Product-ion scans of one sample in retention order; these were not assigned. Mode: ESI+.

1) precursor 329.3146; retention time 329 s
126.104 48
136.120 41
157.094 47
218.208 62
267.161 55
268.268 100
269.273 41
277.233 43
278.213 57
291.123 45
293.209 41
295.229 48
295.299 43
299.097 43
310.284 44
319.679 79
327.334 56
329.319 70

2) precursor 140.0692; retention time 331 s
84.959 19
102.969 21
120.980 26
122.043 19
124.959 25
140.068 100

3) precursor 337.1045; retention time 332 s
145.098 18
175.149 10
194.981 14
254.918 11
257.154 11
287.208 4
298.196 20
300.260 14
327.147 19
335.171 12
335.217 15
337.108 100

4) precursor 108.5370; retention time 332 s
86.508 30
87.470 3
98.013 39
98.510 100
99.510 40
106.519 36

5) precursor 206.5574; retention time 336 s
105.033 100
126.990 28
146.975 19
168.995 17
178.998 22
180.045 23
189.111 23
195.006 15
195.051 62
197.016 26
198.010 15
204.055 58
204.832 16

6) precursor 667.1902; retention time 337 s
184.074 55
199.121 46
229.197 47
279.070 43
308.221 53
319.203 47
337.098 73
338.116 88
338.166 72
353.078 100
355.087 46
459.286 41
473.864 56
511.370 38
525.242 42
623.234 43
665.366 43
665.430 39

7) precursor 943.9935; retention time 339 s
323.071 29
336.103 19
364.133 18
368.871 21
413.257 20
445.263 18
493.294 21
510.211 19
548.934 22
605.295 21
629.059 23
673.458 19
707.181 26
794.324 24
848.848 20
879.156 20
893.990 19
943.987 100

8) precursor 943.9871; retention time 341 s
97.070 36
140.064 43
325.151 38
345.132 44
349.025 35
355.146 33
386.675 32
545.289 33
565.310 33
579.311 32
595.790 38
621.191 32
642.643 38
657.316 35
815.661 32
892.267 40
928.930 37
943.986 100

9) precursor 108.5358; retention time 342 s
98.513 100
99.512 63

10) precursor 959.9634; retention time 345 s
217.038 43
239.034 40
395.205 43
396.154 55
451.096 44
540.902 53
553.298 47
585.365 57
585.399 44
661.088 57
661.231 45
677.390 51
703.228 46
778.914 49
795.502 60
889.526 43
957.993 60
959.972 100

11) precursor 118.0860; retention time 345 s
77.375 10
118.087 100

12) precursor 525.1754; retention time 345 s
107.086 40
125.099 24
135.116 19
149.059 21
157.087 21
237.175 24
271.061 25
311.223 22
338.111 22
399.182 25
429.333 18
478.797 18
487.137 25
487.264 20
498.789 22
505.740 20
523.303 22
525.176 100

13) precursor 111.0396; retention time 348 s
87.004 47
87.885 50
90.525 42
98.512 100
99.013 46
99.514 44
99.528 59
108.539 43

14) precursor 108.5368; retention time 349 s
87.002 25
87.015 37
88.617 15
98.011 12
98.512 100
106.525 32

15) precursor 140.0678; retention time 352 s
82.013 33
102.973 21
120.978 31
134.009 26
140.071 100

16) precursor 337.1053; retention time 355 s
109.852 3
233.014 26
237.098 16
250.938 18
259.090 24
299.802 14
302.347 14
331.129 25
333.198 20
333.978 16
335.178 23
335.233 31
337.109 100

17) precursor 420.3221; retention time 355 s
110.071 100
127.147 43
134.052 43
156.074 57
169.111 67
247.245 46
255.229 42
261.129 44
263.198 40
276.158 55
295.009 41
311.184 55
339.252 32
341.267 44
342.287 71
376.297 42
397.143 41
401.314 55

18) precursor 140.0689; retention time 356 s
120.986 42
121.984 45
140.066 100

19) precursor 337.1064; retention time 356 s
103.124 6
133.090 53
141.073 60
179.086 60
245.077 31
293.682 19
319.288 36
334.167 17
335.224 44
337.107 100

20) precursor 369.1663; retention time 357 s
107.067 49
142.073 39
203.132 49
243.158 54
251.193 9
268.261 89
271.107 28
277.061 27
283.096 20
294.320 34
299.100 35
300.215 35
317.210 41
328.944 64
342.240 35
351.331 51
367.160 24
369.167 100

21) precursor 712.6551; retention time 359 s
143.110 64
221.110 55
223.137 51
228.172 58
296.294 100
297.294 45
310.147 44
315.226 46
363.337 50
364.331 56
399.362 50
476.728 54
485.331 50
514.305 64
526.322 52
541.350 53
554.346 49
559.365 50

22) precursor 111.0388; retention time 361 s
97.033 80
100.031 100
101.007 43
111.041 56

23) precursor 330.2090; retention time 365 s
106.962 5
126.133 49
133.993 44
149.062 100
187.150 41
253.216 29
261.228 38
279.232 13
286.326 15
287.036 16
293.199 49
295.781 41
297.256 38
314.186 28
314.253 47

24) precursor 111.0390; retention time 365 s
74.974 36
79.019 53
86.998 10
88.018 38
96.010 45
99.012 100
99.905 32
100.035 53
100.953 32

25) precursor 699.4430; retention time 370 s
133.081 14
162.125 18
177.106 17
180.961 14
185.097 15
266.911 14
339.131 19
375.179 14
381.160 15
429.387 15
520.768 22
603.487 14
611.680 20
642.417 17
667.431 17
680.446 14
696.481 22
699.442 100

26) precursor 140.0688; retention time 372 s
84.963 27
102.973 22
111.045 14
120.981 50
140.070 100

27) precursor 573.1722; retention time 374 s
129.039 4
199.114 5
219.102 4
282.220 4
284.955 5
307.244 4
339.171 6
341.104 4
342.112 5
343.096 4
370.262 7
372.168 5
372.937 5
384.045 5
451.151 4
457.260 4
485.225 4
573.171 100

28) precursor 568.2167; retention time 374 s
97.062 20
136.085 21
149.059 100
179.149 20
193.082 29
208.140 21
265.124 26
341.101 26
355.048 19
362.205 21
371.173 23
409.230 21
419.162 24
487.363 20
488.366 35
512.161 22
521.276 20
553.298 19

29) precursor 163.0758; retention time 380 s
105.035 12
106.037 10
117.053 16
125.986 18
143.994 13
145.070 9
163.077 100

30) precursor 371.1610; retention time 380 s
135.120 19
167.101 15
228.127 9
269.979 24
277.183 18
279.229 23
299.898 16
301.284 28
326.303 26
332.288 14
345.210 6
346.223 16
352.181 24
353.302 22
369.166 21
369.238 21
371.165 100

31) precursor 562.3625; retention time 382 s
123.119 43
133.088 100
155.102 54
168.110 47
177.111 77
213.113 94
243.152 51
262.106 44
286.716 43
291.232 70
332.998 46
371.237 66
381.280 43
401.224 73
451.353 52
465.383 64
466.381 82
557.275 55

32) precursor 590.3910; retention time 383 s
89.062 99
109.103 86
111.074 96
127.151 100
133.090 91
154.059 86
226.864 74
283.156 87
414.114 85
415.333 77
416.947 88
461.252 88
463.274 83
469.354 82
496.439 86
509.105 81
524.317 86
569.890 78

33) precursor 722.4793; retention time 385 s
102.067 45
120.993 37
133.089 66
145.065 36
177.112 38
205.097 48
227.173 36
265.169 36
282.137 36
283.176 40
291.238 43
291.282 46
309.695 41
376.115 36
477.714 37
655.269 35
720.431 41
722.477 100

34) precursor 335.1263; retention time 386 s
91.052 5
119.086 9
120.093 9
144.118 8
189.127 2
211.987 4
227.194 4
232.117 9
286.885 6
300.266 6
313.327 4
319.281 3
332.360 2
333.034 4
333.336 5
335.129 100

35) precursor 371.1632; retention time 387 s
99.080 17
109.099 26
145.103 21
151.115 23
161.139 36
179.107 18
189.113 32
195.134 30
209.079 18
213.166 29
227.131 23
245.229 29
250.189 22
263.250 22
268.276 24
303.011 9
305.890 24
371.165 100

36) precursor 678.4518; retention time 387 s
117.091 18
131.070 19
133.086 22
163.103 18
199.128 17
221.147 29
243.126 18
247.202 25
254.138 17
283.229 17
365.138 27
419.280 17
469.337 23
495.168 17
670.387 17
670.446 38
675.496 23
678.450 100

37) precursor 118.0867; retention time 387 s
90.828 24
101.027 31
118.089 100

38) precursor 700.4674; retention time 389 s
89.058 60
133.085 51
165.087 57
199.128 61
340.164 48
348.824 64
352.745 51
354.730 66
360.327 50
430.269 49
440.206 54
448.831 55
599.737 49
601.469 50
605.410 56
685.475 77
693.969 52
700.464 100

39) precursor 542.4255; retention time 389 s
89.059 38
133.092 26
140.071 31
143.105 30
169.093 27
177.108 34
213.172 23
243.263 26
253.134 28
261.103 26
321.284 25
371.231 35
373.083 26
449.290 28
461.286 25
525.398 36
526.406 33
542.426 100

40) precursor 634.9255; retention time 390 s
87.048 94
89.059 81
90.987 86
145.098 72
189.116 86
209.131 78
224.833 74
309.192 91
337.091 72
385.316 81
497.112 82
520.028 73
554.420 76
556.463 100
566.861 81
587.820 76
625.896 83
633.329 92

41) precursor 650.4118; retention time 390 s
107.084 41
114.135 32
184.073 35
199.131 36
225.125 40
261.032 38
281.219 40
327.294 32
350.303 42
357.002 31
371.231 36
454.882 36
537.195 31
553.422 31
570.456 100
571.463 45
572.467 36
595.427 38

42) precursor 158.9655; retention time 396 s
98.865 100

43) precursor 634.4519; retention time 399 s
89.063 21
133.083 17
155.100 18
178.116 17
184.071 19
210.118 17
226.122 17
247.232 18
291.237 20
314.866 22
336.259 30
381.163 18
386.217 21
415.195 19
449.395 19
491.269 19
515.378 17
634.457 100

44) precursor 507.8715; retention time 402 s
89.059 32
133.085 36
134.091 35
166.084 30
175.059 29
177.112 100
221.131 32
239.153 32
254.144 32
278.734 30
305.240 30
320.294 31
327.204 37
355.153 29
406.250 68
491.005 30
498.860 73
499.352 40

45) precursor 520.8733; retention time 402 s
89.058 39
91.048 37
117.085 45
133.088 100
145.117 42
171.105 58
181.081 61
186.080 39
253.944 51
257.246 44
287.174 38
386.186 50
401.756 74
428.756 42
454.365 39
455.014 41
477.836 39
519.299 42

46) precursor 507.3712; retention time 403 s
85.101 52
90.060 60
99.076 57
102.069 49
107.078 52
117.092 66
124.083 60
133.085 49
177.116 49
210.115 75
221.137 56
288.243 59
301.280 48
336.267 52
498.857 100
499.353 61
500.384 57
502.347 58

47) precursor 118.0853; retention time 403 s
116.973 10
118.086 100
118.109 16

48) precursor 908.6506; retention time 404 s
133.108 44
169.196 52
177.113 47
180.135 65
208.091 40
223.063 41
289.994 48
353.167 40
382.223 44
383.183 79
385.175 37
549.335 49
563.109 39
565.357 39
567.330 62
659.397 42
901.494 38
908.663 100

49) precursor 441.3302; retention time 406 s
128.155 34
146.094 39
161.129 33
169.199 36
175.149 41
243.160 39
283.178 39
294.218 39
336.749 39
340.204 74
349.225 39
374.879 34
395.244 36
421.347 34
423.299 40
432.825 48
433.311 100
433.807 60

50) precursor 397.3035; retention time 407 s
89.061 49
102.069 54
133.085 74
155.095 41
164.105 47
186.110 50
188.103 41
197.111 44
200.131 44
203.180 39
221.140 39
243.148 58
281.006 39
296.183 100
296.301 43
310.301 43
380.275 43
389.813 48

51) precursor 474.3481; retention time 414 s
95.085 17
131.086 15
147.066 23
207.077 18
252.947 15
271.182 16
272.949 17
307.136 18
341.276 15
394.347 18
409.250 15
416.103 16
454.365 18
456.355 16
457.264 15
459.239 15
462.833 19
474.352 100

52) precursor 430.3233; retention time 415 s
133.085 13
155.139 20
177.151 19
184.068 14
204.087 17
219.190 15
226.954 37
233.943 15
297.284 19
311.303 40
312.301 31
320.963 20
324.316 17
325.341 21
403.855 18
427.720 15
428.440 27
430.322 100

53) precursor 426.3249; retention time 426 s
85.098 30
89.061 55
90.060 32
133.084 99
221.140 32
296.185 39
318.196 100
318.700 58
324.334 34
326.713 34
327.733 33
329.183 39
343.760 31
353.224 32
373.806 40
417.811 66
418.303 47
419.326 40

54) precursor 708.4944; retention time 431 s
139.936 56
173.121 55
177.113 55
203.061 49
267.879 72
289.108 61
311.288 56
327.769 65
367.182 57
392.825 59
416.326 56
417.186 60
457.349 52
528.568 81
544.495 49
613.441 78
653.417 49
708.495 100

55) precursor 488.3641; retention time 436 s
107.055 9
130.123 9
158.851 11
158.963 10
216.930 10
290.953 10
311.247 10
326.270 10
341.199 12
351.979 11
399.317 11
435.073 11
448.094 12
451.112 10
453.294 12
468.358 11
485.422 11
488.364 100

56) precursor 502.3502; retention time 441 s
89.059 39
133.085 100
134.089 31
144.075 34
177.112 56
188.109 23
199.124 29
221.139 56
222.143 28
243.154 32
329.311 27
351.711 24
384.740 33
395.223 33
490.853 36
491.363 26
491.854 51
493.339 54

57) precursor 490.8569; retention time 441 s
85.099 31
89.059 77
90.066 32
124.087 34
133.083 100
156.099 30
199.131 39
203.140 38
210.118 43
221.138 55
231.175 34
252.170 31
273.140 43
293.280 30
305.748 30
384.742 36
428.115 31
455.272 33

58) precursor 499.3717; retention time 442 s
101.986 41
133.087 60
146.092 80
177.112 69
198.861 41
221.147 46
226.948 49
232.131 42
264.199 46
317.705 48
349.767 43
392.762 79
395.730 42
404.210 44
437.165 46
490.859 100
493.337 71
499.375 43

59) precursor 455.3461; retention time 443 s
80.054 49
89.060 76
102.066 41
133.084 100
134.093 49
166.089 46
177.113 91
210.116 63
221.138 62
329.181 38
340.209 51
340.715 52
349.221 59
351.208 45
353.364 37
446.831 84
447.325 51
449.310 55

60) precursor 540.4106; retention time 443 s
89.061 23
117.091 27
133.085 50
177.117 18
185.159 20
209.116 25
223.119 22
288.948 21
309.275 24
315.226 18
397.261 27
461.337 18
468.835 21
495.384 18
496.181 19
523.413 32
531.382 28
540.414 100

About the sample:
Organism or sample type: Homo sapiens
Instrument: maXis
Treatment: no beauty products
Method: C18 positive ESI, maXis Q-TOF
Material: skin swab, Foot
Time: week 1.5
Clinical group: healthy
Data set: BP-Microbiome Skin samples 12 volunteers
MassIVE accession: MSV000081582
